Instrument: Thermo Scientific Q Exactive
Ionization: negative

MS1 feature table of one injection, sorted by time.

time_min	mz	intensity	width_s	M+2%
16.35	521.982	2.3e5	42	-
16.35	122.033	1.7e5	167	-
16.37	141.071	1.8e5	4	-
16.37	191.106	1.3e5	4	-
16.38	202.026	2.0e5	138	-
16.40	191.103	1.9e5	3	-
16.41	190.934	1.8e5	2	-
16.41	173.009	1.7e5	44	-
16.42	166.014	2.1e5	75	-
16.42	337.040	1.0e5	14	-
16.43	147.030	1.2e5	43	-
16.43	140.964	1.8e5	7	-
16.43	141.071	1.6e5	6	-
16.44	87.009	2.0e5	76	-
16.44	194.029	2.0e5	26	-
16.44	129.019	1.2e5	46	-
16.45	85.029	1.0e5	69	-
16.46	294.993	1.0e5	23	-
16.52	190.934	1.6e5	8	-
16.61	178.972	2.5e5	61	-
16.62	190.936	1.3e5	4	-
16.73	141.071	1.4e5	6	-
16.77	140.963	1.3e5	5	-
16.77	131.035	1.5e5	8	-
16.83	213.085	2.4e5	36	-
16.83	190.937	9.4e4	4	-
16.86	131.034	1.4e5	8	-
16.87	140.964	1.1e5	4	-
16.89	251.041	9.5e4	34	-
16.89	141.071	1.2e5	2	-
16.99	131.034	1.2e5	5	-
17.06	141.071	1.0e5	2	-
17.07	131.035	1.0e5	1	-
17.08	200.023	9.7e4	75	-
17.13	313.930	1.8e5	71	-
17.13	141.070	1.1e5	10	-
17.16	195.905	1.4e5	86	-
17.16	140.964	9.7e4	3	-
17.16	236.952	4.0e5	87	-
17.16	131.035	1.1e5	3	-
17.21	131.034	9.4e4	2	-
17.24	145.043	1.3e5	2	-
17.25	278.000	7.4e5	81	-
17.27	320.047	2.7e5	82	-
17.32	141.070	1.0e5	9	-
17.32	145.155	2.1e5	3	-
17.33	156.998	1.7e5	87	-
17.34	145.041	2.2e5	4	-
17.34	173.104	1.2e5	27	-
17.35	95.980	1.3e5	165	-
17.36	217.057	9.2e4	27	-
17.37	145.155	2.4e5	2	-
17.37	131.035	9.2e4	9	-
17.38	145.041	2.5e5	2	-
17.40	147.102	1.0e5	28	-
17.41	265.057	2.3e5	43	-
17.42	227.101	5.2e5	28	-
17.42	319.063	1.2e5	28	-
17.42	241.086	2.1e5	31	-
17.42	146.095	1.9e5	28	-
17.43	166.983	3.5e5	87	-
17.43	196.994	3.3e5	71	-
17.43	243.075	1.1e5	33	-
17.44	172.957	5.8e5	78	-
17.44	232.979	1.2e5	72	-
17.45	227.005	1.1e5	92	-
17.48	154.947	2.5e5	30	-
17.51	156.005	1.1e5	92	-
17.51	131.035	1.0e5	3	-
17.52	145.154	2.9e5	8	-
17.52	156.001	2.2e5	158	-
17.54	76.970	2.3e5	157	-
17.54	141.070	9.3e4	7	-
17.55	138.019	4.5e5	151	-
17.56	145.041	2.3e5	2	-
17.58	145.153	2.4e5	3	-
17.60	145.042	2.3e5	3	-
17.60	136.991	1.1e5	91	-
17.62	145.155	2.0e5	5	-
17.62	145.043	2.0e5	1	-
17.75	145.154	1.6e5	7	-
17.79	145.043	1.3e5	2	-
17.82	247.989	2.1e5	80	-
17.82	190.937	1.0e5	4	-
17.94	191.105	1.4e5	3	-
17.94	198.983	1.0e5	24	-
17.94	194.946	1.6e5	23	-
17.95	174.946	3.6e5	36	-
17.95	216.928	1.2e5	27	-
